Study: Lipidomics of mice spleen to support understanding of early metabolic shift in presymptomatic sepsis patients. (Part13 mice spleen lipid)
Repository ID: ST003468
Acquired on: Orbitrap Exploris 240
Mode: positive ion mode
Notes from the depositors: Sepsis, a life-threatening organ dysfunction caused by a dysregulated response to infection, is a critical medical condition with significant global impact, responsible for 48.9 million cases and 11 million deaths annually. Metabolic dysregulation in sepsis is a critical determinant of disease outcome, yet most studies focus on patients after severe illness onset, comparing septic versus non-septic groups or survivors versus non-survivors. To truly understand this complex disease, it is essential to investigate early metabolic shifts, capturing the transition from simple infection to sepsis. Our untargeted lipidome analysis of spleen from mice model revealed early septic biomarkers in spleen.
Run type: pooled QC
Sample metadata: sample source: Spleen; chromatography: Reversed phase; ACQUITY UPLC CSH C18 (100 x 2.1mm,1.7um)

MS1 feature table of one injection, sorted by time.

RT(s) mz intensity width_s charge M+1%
859 548.504 7.0e5 25 - -
859 722.528 6.6e5 8 - -
859 279.084 6.4e5 3 - -
859 357.067 6.2e5 3 - -
860 1186.358 6.3e6 4 1 114
860 950.286 1.8e6 4 - -
860 776.233 8.9e5 9 - -
860 1458.309 5.5e5 11 - -
861 1281.306 4.9e6 3 1 105
861 1011.325 3.0e6 3 1 82
861 1010.323 2.2e6 3 - -
861 951.286 2.1e6 3 1 78
861 1337.379 1.4e6 3 - -
861 1339.382 1.2e6 5 1 69
861 1190.265 8.1e5 14 - -
861 744.593 7.9e5 3 - -
861 942.349 7.4e5 3 - -
861 966.225 6.5e5 5 - -
861 666.603 6.4e5 4 - -
861 1277.409 5.6e5 5 - -
861 1280.306 3.6e6 3 - -
861 1123.240 1.5e6 9 - -
861 1161.280 9.0e5 10 - -
861 1482.240 8.1e5 23 - -
861 1372.268 6.8e5 9 - -
862 1146.266 1.1e6 8 - -
863 870.695 1.1e6 5 1 61
863 1370.365 1.0e6 9 - -
863 1100.305 9.1e5 6 1 97
863 1374.364 8.5e5 3 - -
863 1250.230 5.1e5 5 - -
863 686.585 3.4e6 4 1 46
863 772.274 3.1e6 3 1 71
863 707.704 2.4e6 4 1 46
863 1476.242 2.4e6 23 - -
863 1318.231 2.0e6 3 1 99
863 1354.254 1.3e6 8 - -
863 1356.251 7.6e5 3 - -
863 693.688 7.3e5 3 1 66
863 1334.217 4.9e5 5 - -
864 1281.374 9.5e5 4 1 97
864 1280.379 6.9e5 3 - -
864 1284.276 5.7e5 4 - -
864 1448.385 5.4e5 5 1 61
865 892.245 6.0e6 4 - -
865 893.245 5.6e6 4 1 88
865 604.603 2.8e6 3 1 48
865 695.702 2.2e6 4 1 46
865 1232.273 1.5e6 4 1 117
865 1176.210 1.5e6 4 1 114
865 966.317 8.9e5 4 1 96
865 948.307 6.9e5 3 1 74
865 1423.273 5.5e5 6 - -
865 300.145 5.0e5 8 - -
865 644.596 4.3e6 4 1 49
865 1477.243 3.4e6 22 1 114
865 1307.401 1.4e6 5 1 104
865 794.688 1.1e6 3 1 53
865 990.407 1.0e6 3 - -
865 1306.400 1.0e6 7 - -
865 1297.284 8.3e5 4 - -
865 1274.257 6.1e5 3 - -
866 1262.355 4.8e6 3 1 116
866 1472.339 1.7e6 35 - -
866 817.715 9.8e5 3 - -
866 1256.436 9.2e5 3 - -
866 1249.333 7.6e5 3 1 93
866 906.260 6.5e6 4 1 85
866 1257.438 1.3e6 3 1 93
866 1394.399 9.3e5 5 - -
866 998.289 8.4e5 12 - -
866 628.195 7.9e5 48 1 53
867 1416.422 2.7e6 3 - -
867 359.029 2.6e6 4 1 25
867 1409.409 2.6e6 5 - -
867 1395.400 2.5e6 4 - -
867 1373.160 2.5e6 4 - -
867 1368.103 2.0e6 3 - -
867 1373.202 1.8e6 3 - -
867 268.979 1.8e6 3 - -
867 285.009 1.5e6 4 - -
867 1369.042 1.5e6 3 - -
867 342.720 1.1e6 3 - -
867 342.470 1.0e6 3 - -
867 1112.342 9.4e5 3 1 89
867 308.026 9.3e5 3 - -
867 445.120 9.0e5 5 - -
867 1420.390 8.6e5 4 1 85
867 703.214 7.7e5 20 - -
867 638.656 6.7e5 17 - -
867 925.271 6.6e5 19 - -
867 1418.383 6.5e5 6 1 85
867 297.083 5.1e5 14 - -
868 1389.308 6.4e6 4 1 134
868 1368.166 5.8e6 4 - -
868 1368.604 5.4e6 4 1 136
868 1336.340 3.5e6 3 1 41
868 1369.103 2.8e6 4 2 258
868 1371.099 2.5e6 5 2 241
868 1369.667 2.4e6 4 - -
868 299.062 2.3e6 4 - -
868 1333.345 2.2e6 4 1 119
868 1373.599 2.2e6 4 - -
868 355.070 2.1e6 4 1 31
868 1371.665 2.1e6 4 2 193
868 1353.355 2.0e6 3 1 109
868 429.089 1.3e6 4 - -
868 1371.038 1.3e6 3 - -
868 1440.460 1.2e6 4 1 64
868 1126.391 1.2e6 4 1 99
868 342.353 1.1e6 4 - -
868 342.103 1.1e6 4 - -
868 342.603 1.0e6 4 2 65
868 1382.394 8.1e5 4 - -
868 342.852 8.1e5 4 - -
868 225.043 7.8e5 5 - -
868 1463.210 7.6e5 6 - -
868 342.089 7.0e5 4 - -
868 342.339 6.9e5 5 - -
868 342.839 6.7e5 3 - -
868 704.212 6.3e5 10 - -
868 343.089 6.3e5 3 - -
868 1460.316 6.0e5 14 - -
868 1098.359 5.6e5 3 1 106
868 440.358 4.8e5 5 - -
868 1371.557 3.0e6 4 - -
868 203.086 1.9e6 5 - -
868 1368.666 1.7e6 4 - -
868 1438.459 1.1e6 3 1 80
868 342.589 7.9e5 5 - -
868 1100.362 7.3e5 3 - -
868 1000.290 7.2e5 25 1 64
868 1386.390 6.1e5 3 - -
868 764.572 5.4e5 10 - -
868 1401.247 5.0e5 14 - -
869 656.583 4.9e5 9 - -
870 1100.214 1.7e6 6 1 94
870 950.287 1.5e6 6 1 88
870 1191.263 1.1e6 19 - -
870 1477.343 8.6e5 14 1 71
870 1423.271 5.7e5 4 - -
870 829.716 5.0e5 6 - -
871 1193.259 7.2e5 5 - -
871 830.700 5.1e5 4 - -
872 1040.245 3.5e6 3 1 96
872 1431.348 7.9e5 5 1 87
872 1351.431 7.0e5 4 1 131
872 1402.243 5.1e5 4 - -
872 1299.366 2.3e6 5 1 53
872 1234.362 2.3e6 3 1 102
872 1295.286 1.4e6 7 1 112
872 1224.345 8.7e5 8 1 60
872 967.227 5.1e5 3 1 75
872 966.226 4.9e5 5 - -
873 1263.393 2.0e6 3 - -
873 1274.253 6.2e5 6 - -
873 1288.190 4.9e5 5 1 106
874 592.676 4.3e6 4 1 49
874 962.321 2.5e6 3 1 80
874 1369.283 9.8e5 3 - -
874 1371.281 7.4e5 3 1 66
874 1100.304 5.8e5 8 1 107
874 1358.313 4.6e6 12 1 90
874 650.645 2.7e6 3 1 43
874 1294.285 1.4e6 8 - -
874 1429.350 7.6e5 5 - -
874 1251.232 7.3e5 6 1 103
875 672.626 1.1e6 3 1 57
876 1216.402 6.9e6 4 1 110
876 1230.412 5.4e6 3 1 108
876 203.086 2.4e6 3 - -
876 355.070 2.2e6 3 - -
876 844.278 1.4e6 4 - -
876 845.277 1.3e6 3 1 50
876 1115.286 1.0e6 3 - -
876 682.599 9.4e5 4 - -
876 1174.352 9.2e5 4 - -
876 285.010 7.5e5 6 - -
876 297.098 7.2e5 3 - -
876 227.450 6.3e5 4 - -
876 1229.400 2.3e6 4 - -
876 1112.287 1.9e6 3 1 109
876 359.029 1.8e6 4 - -
876 299.062 1.6e6 4 - -
876 1215.387 1.5e6 3 - -
876 1111.290 1.4e6 3 - -
876 1430.379 1.3e6 3 - -
876 1188.148 1.0e6 3 - -
876 429.089 8.2e5 5 - -
876 297.598 6.6e5 3 - -
876 482.405 5.9e5 29 - -
877 1356.322 4.7e6 8 1 108
877 1355.335 3.0e6 3 - -
877 1354.332 2.1e6 4 - -
877 1175.351 1.4e6 4 1 55
877 268.978 1.0e6 4 - -
877 1248.342 8.7e5 11 - -
877 225.043 6.8e5 2 - -
878 1261.377 3.8e6 4 - -
878 1260.377 3.0e6 4 - -
878 1130.331 1.5e6 3 1 104
878 832.278 1.3e6 3 - -
878 834.277 1.0e6 3 1 48
878 1458.311 5.8e5 11 - -
878 1267.357 1.6e6 6 - -
878 1234.329 7.4e5 3 1 75
879 1249.341 7.5e5 8 - -
879 1084.343 1.4e6 3 1 100
879 1380.421 7.7e5 6 1 107
879 710.723 5.4e5 3 - -
880 1058.275 4.4e6 4 1 61
880 1056.277 3.9e6 4 1 100
880 636.629 2.7e6 3 1 51
880 658.611 1.8e6 4 1 40
880 618.619 7.1e5 5 - -
880 619.622 5.3e5 3 - -
881 1463.328 3.2e6 3 1 127
881 1442.165 3.0e6 4 1 135
881 1408.367 1.8e6 3 1 92
881 1447.634 1.5e6 3 - -
881 1443.708 1.2e6 3 - -
881 1407.362 1.2e6 3 - -
881 1469.427 9.5e5 5 - -
881 709.718 6.7e5 5 - -
881 361.224 6.3e5 3 - -
881 360.975 6.1e5 3 - -
881 519.139 5.1e5 6 - -
881 778.232 5.1e5 12 - -
881 356.070 4.7e5 5 - -
881 1470.430 6.3e6 4 1 140
881 1484.441 5.1e6 5 1 112
881 1445.637 3.7e6 4 - -
881 1442.640 3.0e6 4 1 140
881 1428.377 1.5e6 3 1 108
881 1443.098 1.5e6 4 2 201
881 1483.423 1.4e6 5 - -
881 1445.094 1.3e6 3 2 191
881 1331.454 8.3e5 3 1 86
881 223.064 7.2e5 7 - -
881 360.859 6.9e5 4 - -
881 360.608 6.6e5 4 - -
881 703.214 6.2e5 18 - -
881 361.108 6.0e5 4 2 69
881 1454.382 5.6e5 3 - -
881 1330.455 5.4e5 3 - -
881 1341.280 5.1e5 14 - -
881 704.213 4.8e5 55 - -
882 1445.212 3.2e6 4 - -
882 1447.208 1.2e6 4 - -
882 776.232 7.5e5 8 - -
882 1192.262 5.6e5 6 - -
882 1388.287 5.4e5 4 - -
882 1457.417 5.3e5 5 1 122
882 879.745 5.1e5 5 2 124
883 1416.278 4.9e6 23 1 112
883 1421.275 2.1e6 36 1 67
883 846.695 1.0e6 5 1 57
883 1054.349 5.3e5 3 - -
883 1343.277 4.8e5 12 - -
883 1250.338 7.9e5 7 1 79
884 1475.338 2.5e6 16 1 58
884 1412.373 1.6e6 14 1 132
884 1273.254 7.3e5 6 - -
884 1191.269 5.9e5 8 - -
885 1200.409 1.3e6 4 1 117
885 1172.377 8.7e5 3 1 99
885 1362.308 8.6e5 23 1 38
885 872.710 6.3e5 8 1 59
885 966.263 3.5e6 3 1 84
885 996.310 1.7e6 4 1 93
886 1065.427 1.1e6 3 1 86
886 1064.427 9.9e5 4 - -
886 1297.284 5.7e5 4 1 64
886 1036.392 4.9e5 3 1 95
887 1420.275 3.5e6 36 - -
887 1473.339 2.3e6 31 1 135
887 846.292 1.4e6 3 - -
887 847.293 1.4e6 4 1 78
887 1042.244 1.0e6 5 - -
887 670.634 4.9e5 4 1 55
887 663.533 3.3e6 4 1 44
887 1272.129 2.3e6 3 1 86
887 1309.384 1.8e6 3 1 92
887 607.566 1.6e6 4 1 39
887 1308.383 1.4e6 3 - -
887 1040.245 1.3e6 4 - -
887 341.305 6.9e5 4 - -
887 684.650 6.8e5 4 1 56
887 1024.305 6.5e5 4 1 83
887 1427.447 5.1e5 4 1 57
888 1466.228 6.8e5 11 1 36
888 1299.360 6.0e5 7 - -
888 297.082 5.1e5 101 - -
888 1489.269 5.1e5 3 - -
890 906.261 6.2e5 5 1 74
890 1234.324 5.5e5 3 1 123
890 288.922 8.0e5 164 - -
890 268.979 7.2e5 5 - -
890 1311.304 6.5e5 6 1 90
891 1290.421 4.4e6 3 1 116
891 1368.184 3.9e6 3 1 125
891 1327.320 3.3e6 6 1 47
891 1304.430 2.8e6 4 1 123
891 1424.245 2.7e6 3 1 130
891 1263.199 2.3e6 3 1 110
891 1263.588 2.2e6 3 1 101
891 1161.182 2.2e6 4 1 56
891 1263.238 1.8e6 3 1 117
891 1250.236 1.8e6 5 1 114
891 1159.183 1.5e6 4 1 100
891 1186.306 1.4e6 3 1 72
891 1303.420 1.3e6 3 - -
891 203.086 1.2e6 4 - -
891 355.070 1.2e6 5 - -
891 1285.325 1.2e6 5 1 75
891 299.062 1.1e6 6 - -
891 359.028 9.4e5 5 1 31
891 1289.406 8.2e5 3 - -
891 285.010 7.0e5 4 - -
891 1247.371 6.6e5 3 - -
891 1456.436 5.4e5 7 1 81
892 1249.235 1.4e6 5 - -
892 1429.352 1.3e6 5 1 130
892 1263.545 1.2e6 4 1 110
892 1185.304 8.1e5 3 - -
892 1428.351 8.1e5 5 - -
892 1296.282 6.8e5 5 1 87
892 1487.263 6.7e5 8 - -
892 1176.213 5.3e5 6 1 76
892 908.257 5.2e5 5 1 68
892 764.572 4.9e5 5 - -
892 1465.229 1.3e6 11 - -
892 1352.243 6.4e5 3 1 127
893 1334.395 2.1e6 4 1 122
893 1204.345 7.0e5 4 1 105
893 916.754 6.3e5 5 2 157
894 1278.332 6.0e6 4 1 114
894 1037.342 1.5e6 4 1 77
894 1036.341 1.3e6 4 - -
894 1040.337 7.7e5 7 - -
895 672.627 4.8e6 4 1 53
895 632.634 2.2e6 4 1 50
895 723.734 2.2e6 4 1 50
895 1159.364 8.5e5 3 1 74
895 1158.362 7.1e5 3 - -
895 688.601 5.2e5 4 - -
896 964.338 6.9e6 4 1 96
896 918.302 6.8e5 3 - -
896 919.299 6.7e5 4 1 79
897 1364.279 4.3e6 5 1 133
897 1336.249 6.4e5 4 1 89
897 800.716 6.1e5 13 1 48
897 786.701 5.0e5 7 1 53
898 758.670 2.6e6 8 1 49
898 744.654 1.9e6 7 1 48
898 738.550 1.3e6 24 1 42
898 732.617 1.1e6 6 1 54
898 996.310 5.3e5 4 1 89
898 1146.326 3.5e6 5 1 111
898 1211.292 1.2e6 5 - -
898 1338.302 8.9e5 5 1 130
898 1202.391 6.1e5 5 1 101
899 818.614 6.4e5 4 1 30
900 1398.266 4.6e6 16 1 137
900 812.655 2.8e6 4 1 61
900 1274.429 9.9e5 3 1 124
900 833.583 8.5e5 3 - -
900 1448.401 1.2e6 4 - -
901 1382.398 7.7e5 3 1 131
902 1305.312 6.0e5 4 1 90
903 953.764 2.0e6 3 2 118
903 1454.330 1.4e6 18 1 142
903 1138.442 1.4e6 3 1 93
903 953.262 9.5e5 4 - -
904 1040.282 1.8e6 4 1 103
904 1297.349 1.6e6 11 1 97
904 1337.626 1.3e6 4 1 93
904 652.661 8.8e5 5 1 44
904 359.029 6.6e5 3 - -
905 202.078 3.1e6 5 1 16
905 1365.442 3.0e6 4 1 108
905 1364.437 2.1e6 4 - -
905 1378.448 2.0e6 4 1 113
905 1337.201 1.1e6 4 1 108
905 1338.241 9.7e5 2 - -
905 1260.329 7.9e5 3 1 114
905 1377.446 6.5e5 4 - -
905 1322.389 6.1e5 3 1 83
905 203.086 6.1e5 5 - -
905 1259.323 5.9e5 3 - -
905 355.070 5.7e5 5 - -
906 795.629 1.8e6 4 1 55
906 804.235 6.0e5 4 2 136
906 1363.428 4.7e5 4 - -
906 817.611 5.4e6 5 1 56
906 833.584 2.1e6 5 1 65
906 840.687 2.0e6 5 1 57
906 868.718 2.0e6 4 1 71
906 854.704 1.7e6 4 1 50
906 1395.369 8.0e5 12 1 112
